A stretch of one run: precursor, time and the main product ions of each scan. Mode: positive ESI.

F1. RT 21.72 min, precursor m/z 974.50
307.261	155
513.351	81
525.283	80
937.611	137
951.504	118
951.583	135
953.607	99
954.640	925
955.641	553
956.630	87
957.560	82
957.640	164
958.666	999
959.582	145
959.675	502
960.682	255
961.447	102
962.481	107
963.482	202
963.621	139
964.482	139
964.631	97
965.473	102
965.630	88
966.629	96
967.526	122
967.625	91
971.664	80

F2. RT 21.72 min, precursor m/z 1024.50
307.266	42
529.334	46
567.280	67
999.689	37
1000.664	157
1001.650	102
1002.556	47
1002.711	281
1003.649	256
1003.742	37
1004.653	163
1005.605	47
1005.672	41
1006.540	41
1006.668	52
1007.581	39
1007.649	47
1008.630	41
1009.534	55
1009.685	55
1011.658	64
1012.615	42
1015.569	70
1019.598	999
1020.595	644
1021.599	305
1022.607	110
1022.774	202

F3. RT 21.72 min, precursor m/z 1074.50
519.408	35
563.273	34
567.291	62
600.375	42
611.309	45
617.372	35
635.277	41
1050.627	33
1051.469	44
1051.625	38
1055.631	56
1057.574	44
1061.549	40
1061.618	71
1061.735	38
1062.699	74
1063.621	999
1064.444	33
1064.621	533
1064.772	42
1065.614	309
1066.619	159
1066.699	54
1067.648	291
1068.650	232
1069.660	193
1070.661	71
1072.671	51

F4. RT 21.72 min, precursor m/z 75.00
50.015	32
51.023	72
53.002	145
53.039	62
55.018	34
55.052	20
56.047	23
58.027	37
59.048	999
60.044	140
60.080	26
61.028	97
65.036	44
67.051	22
69.043	152
70.064	51
72.082	39

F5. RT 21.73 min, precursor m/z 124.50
55.054	378
58.065	386
59.048	999
59.072	181
60.048	201
61.027	122
65.037	444
67.051	197
70.065	156
72.080	134
73.065	398
77.038	364
79.053	135
91.053	354
92.050	160
93.057	327
95.083	124
106.065	167
107.075	167
108.079	200
109.011	356
109.077	134
114.088	146
115.053	126
118.084	858
121.028	383
121.092	118
122.095	400

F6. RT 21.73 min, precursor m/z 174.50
55.053	94
57.069	119
65.037	70
67.054	73
73.064	93
77.037	112
79.052	104
89.059	71
91.053	107
93.066	130
95.083	103
102.090	165
107.084	76
117.061	81
120.080	69
121.098	85
135.043	89
149.024	355
152.145	78
153.131	67
158.093	83
158.153	999
159.103	73
159.158	136
163.039	111
163.142	78
168.077	71
170.097	91

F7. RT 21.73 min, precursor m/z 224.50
55.054	124
57.070	139
67.053	165
79.054	187
81.070	165
91.054	145
93.070	253
95.086	171
107.086	137
117.069	126
119.086	161
121.101	135
131.085	221
133.103	135
135.117	134
145.102	221
149.024	659
159.064	125
163.151	244
171.116	120
177.127	163
205.159	999
207.170	143
210.110	157
217.109	127
219.176	229
220.182	261
221.187	122

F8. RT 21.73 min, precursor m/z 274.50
55.054	27
57.070	47
67.054	42
69.070	27
71.086	21
79.055	22
81.070	60
91.055	21
93.071	24
95.086	57
97.101	23
109.101	29
121.030	29
121.101	26
133.101	24
135.117	34
137.131	31
149.024	999
150.027	85
163.148	25
201.048	26
205.085	57
233.226	34
245.225	30
251.196	31
256.301	56
263.237	60
270.281	55

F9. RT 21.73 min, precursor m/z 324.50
57.071	104
67.055	28
71.086	86
81.071	51
83.086	39
85.102	56
95.086	74
97.102	27
109.102	60
123.118	64
137.132	33
147.081	31
151.097	27
221.228	30
239.238	394
240.240	105
249.187	25
257.250	116
258.249	28
279.232	27
291.239	24
304.300	37
311.262	34
312.365	170
313.274	999
314.277	553
315.280	49
319.274	25

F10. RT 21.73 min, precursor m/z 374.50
129.054	49
133.098	54
135.116	42
149.023	275
167.036	61
177.116	51
195.120	65
267.000	49
315.274	44
333.293	66
335.291	45
337.313	79
338.326	98
339.331	49
353.266	999
354.271	257
354.334	136
355.073	48
355.275	102
356.251	68
357.162	120
359.302	78
361.302	97
363.313	85
368.318	52
369.243	322
370.240	120
371.258	56

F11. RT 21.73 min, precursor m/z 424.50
133.097	203
135.117	143
361.310	187
369.320	172
375.328	188
377.338	175
383.307	259
385.316	545
386.310	202
387.327	756
388.331	182
389.325	269
395.332	194
401.337	609
403.351	999
404.353	392
405.340	803
406.341	285
407.328	282
409.315	265
411.326	492
412.331	168
413.340	306
415.330	343
417.329	204
419.316	359
421.334	631
422.333	228

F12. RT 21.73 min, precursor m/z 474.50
223.170	427
263.240	323
281.250	349
293.250	399
385.350	317
395.354	615
401.343	352
403.359	686
405.372	376
411.329	359
413.344	664
419.352	407
429.340	620
431.354	659
437.345	749
441.365	321
445.339	380
447.347	608
449.364	631
455.355	717
456.360	319
457.368	368
459.296	352
461.315	393
463.344	999
464.348	422
465.364	638
467.374	559

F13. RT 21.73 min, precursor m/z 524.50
281.250	383
317.271	222
385.344	174
403.360	325
437.345	182
455.356	185
473.367	340
475.387	245
485.399	196
491.375	252
499.383	189
501.398	597
502.401	250
503.317	469
503.411	313
504.415	206
505.333	553
506.339	194
507.357	337
508.363	184
509.385	301
513.359	999
514.363	317
515.371	418
517.389	372
519.409	446
520.410	228
521.420	366

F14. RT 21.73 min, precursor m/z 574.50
279.234	104
307.265	55
519.410	88
520.416	38
521.419	65
537.418	49
550.630	249
551.373	257
551.632	118
552.394	179
553.395	126
554.382	56
555.348	130
556.353	43
557.365	230
558.372	90
559.389	244
559.469	89
560.400	91
560.477	51
561.412	171
561.482	67
562.416	87
563.268	999
564.274	616
565.273	86
567.289	71
571.348	39

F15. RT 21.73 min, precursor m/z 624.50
355.069	609
589.445	264
601.389	813
603.415	711
603.519	502
605.419	824
606.433	330
607.436	675
609.458	485
610.184	772
611.181	458
611.350	278
612.184	437
612.395	253
613.329	404
613.414	529
614.443	382
615.343	396
615.448	746
616.173	267
616.449	300
617.458	999
618.455	422
619.397	314
619.474	740
620.414	364
620.476	272
621.416	648

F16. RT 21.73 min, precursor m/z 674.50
184.072	999
309.278	146
331.277	117
341.183	159
353.265	412
357.159	156
369.239	176
413.313	117
429.085	122
545.309	161
607.386	124
637.298	149
650.446	129
651.441	181
651.530	231
652.500	170
655.415	167
657.395	352
659.395	243
660.434	132
661.397	240
661.523	357
662.426	141
662.524	155
663.440	505
664.448	354
665.442	177
669.334	123

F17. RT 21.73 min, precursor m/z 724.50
184.073	999
185.075	120
680.438	116
681.447	73
682.446	56
701.400	55
701.560	808
702.411	41
702.565	455
703.430	53
703.576	355
704.573	172
705.558	84
706.515	151
707.508	348
708.510	196
709.464	38
709.515	84
710.504	40
711.448	84
713.460	50
716.493	40
717.556	45
718.476	39
718.577	49
719.567	71
721.528	43
722.501	49

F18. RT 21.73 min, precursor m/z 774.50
184.073	999
185.076	82
751.477	85
751.605	70
752.540	91
754.531	109
755.441	122
755.555	104
756.557	869
757.556	464
758.232	124
758.563	262
759.227	64
759.514	65
759.576	72
760.573	254
761.563	194
762.588	99
763.503	103
764.543	96
765.549	115
766.574	65
767.544	300
768.538	342
769.559	226
770.531	334
771.560	91
772.578	352

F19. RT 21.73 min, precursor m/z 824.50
184.074	288
307.262	31
566.512	24
761.455	56
785.465	57
786.458	33
801.545	36
802.572	54
803.555	45
804.557	143
805.546	100
806.571	999
807.573	517
808.576	186
809.562	70
810.550	45
811.525	35
812.539	33
814.565	55
815.560	66
816.572	41
817.438	24
817.559	27
818.516	109
819.523	62
820.529	286
821.525	157
822.534	176

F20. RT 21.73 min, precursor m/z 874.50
307.262	248
577.517	227
599.498	203
603.530	456
604.540	232
627.531	136
849.551	150
850.542	120
852.522	173
853.549	289
854.555	214
855.587	115
856.546	128
857.563	112
859.532	185
860.543	113
862.642	501
863.555	200
864.529	157
865.542	133
866.582	853
867.586	455
868.583	280
869.562	279
870.610	999
871.595	623
872.602	269
874.493	129

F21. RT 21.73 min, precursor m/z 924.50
307.260	109
479.313	80
627.535	297
628.529	160
629.542	70
887.569	48
897.606	63
901.518	279
902.525	176
903.529	69
904.539	52
904.602	47
907.257	61
909.541	131
910.601	401
911.605	277
912.583	46
913.603	82
914.497	45
914.641	999
915.643	586
916.646	183
917.646	70
918.649	43
919.450	54
919.570	75
920.588	75
921.575	70

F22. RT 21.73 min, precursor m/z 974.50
307.266	180
505.332	75
513.356	116
527.250	83
529.331	81
530.318	77
543.258	65
547.305	67
951.608	216
954.636	841
955.630	679
956.654	132
957.564	66
957.626	150
958.665	999
959.665	717
960.674	237
961.595	101
962.666	63
963.502	139
963.645	153
964.485	150
964.625	69
965.501	118
967.508	72
967.637	61
969.591	86
970.617	72

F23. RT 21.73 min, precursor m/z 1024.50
307.261	42
529.328	36
563.257	50
573.315	33
1000.657	77
1001.664	104
1002.686	229
1003.661	316
1004.615	124
1004.719	44
1005.627	87
1006.640	54
1007.576	37
1007.662	65
1009.570	35
1009.656	44
1010.655	41
1012.503	34
1015.554	37
1017.545	40
1018.359	34
1018.612	46
1019.590	999
1020.588	629
1020.764	33
1021.586	310
1022.598	153
1022.749	166

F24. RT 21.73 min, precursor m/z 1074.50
551.316	30
567.266	47
579.229	28
589.261	38
595.331	28
614.316	31
739.494	32
1053.550	49
1055.606	42
1056.692	45
1057.747	30
1059.610	47
1060.469	32
1060.678	65
1061.626	35
1062.663	80
1063.625	999
1064.629	573
1065.614	365
1066.622	124
1067.633	327
1068.654	130
1069.649	81
1069.715	51
1070.701	30
1071.756	28
1072.653	36

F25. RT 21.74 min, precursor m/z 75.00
51.023	40
53.002	140
53.038	72
54.007	26
55.054	51
56.050	31
58.064	31
59.049	999
60.047	100
60.082	23
61.030	104
65.040	110
67.055	32
69.043	113
70.065	45
72.082	20
73.063	25

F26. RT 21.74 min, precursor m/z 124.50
55.052	225
58.065	308
59.048	999
65.037	418
67.052	118
69.070	134
70.065	112
72.080	314
73.064	303
77.037	169
79.053	159
80.025	116
80.051	104
81.068	113
91.054	162
93.032	103
93.056	177
94.048	95
102.095	95
106.066	115
107.066	139
108.077	251
109.075	107
114.088	220
118.084	612
121.027	256
121.082	117
122.094	365

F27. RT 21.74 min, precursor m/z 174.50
55.052	128
57.069	114
73.064	101
79.053	101
81.068	91
83.086	94
91.053	127
102.091	158
105.068	87
107.082	107
121.084	83
130.061	78
135.044	90
135.109	120
143.083	127
149.021	364
155.077	85
156.078	95
157.080	89
158.096	129
158.154	999
159.085	129
159.156	174
162.103	102
163.121	99
170.095	101
171.103	92
171.152	92

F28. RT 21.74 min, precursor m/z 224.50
67.055	143
77.039	131
79.054	160
81.070	188
91.056	175
93.069	265
95.086	199
107.087	142
119.087	169
121.101	170
135.116	183
145.100	138
149.025	999
159.067	205
163.149	272
177.059	153
177.127	164
181.119	166
189.164	142
204.139	180
205.161	979
206.161	230
207.171	168
211.171	175
214.090	150
217.110	228
219.178	170
220.183	255

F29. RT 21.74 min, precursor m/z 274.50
57.071	34
67.054	31
69.069	23
81.070	36
83.085	21
95.086	51
97.101	20
107.083	30
121.029	34
121.101	25
123.118	22
135.119	21
147.119	20
149.024	999
150.026	116
201.048	22
205.086	74
233.226	41
245.230	24
256.305	36
263.238	32
265.250	21
270.278	63

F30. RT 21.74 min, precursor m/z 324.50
55.054	20
57.070	140
67.055	34
69.070	45
71.086	125
81.070	68
83.087	43
85.102	94
95.086	114
97.101	34
109.102	71
123.117	55
137.133	43
151.147	25
221.226	35
239.237	453
240.240	125
257.248	142
258.253	24
304.300	24
312.280	36
312.365	89
313.274	999
314.279	858
315.281	84

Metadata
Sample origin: Homo sapiens
Mass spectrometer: TripleTOF 5600+
Material: serum
Method: SWATH positive mode
Clinical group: NASH with hepatocellular carcinoma
Dataset: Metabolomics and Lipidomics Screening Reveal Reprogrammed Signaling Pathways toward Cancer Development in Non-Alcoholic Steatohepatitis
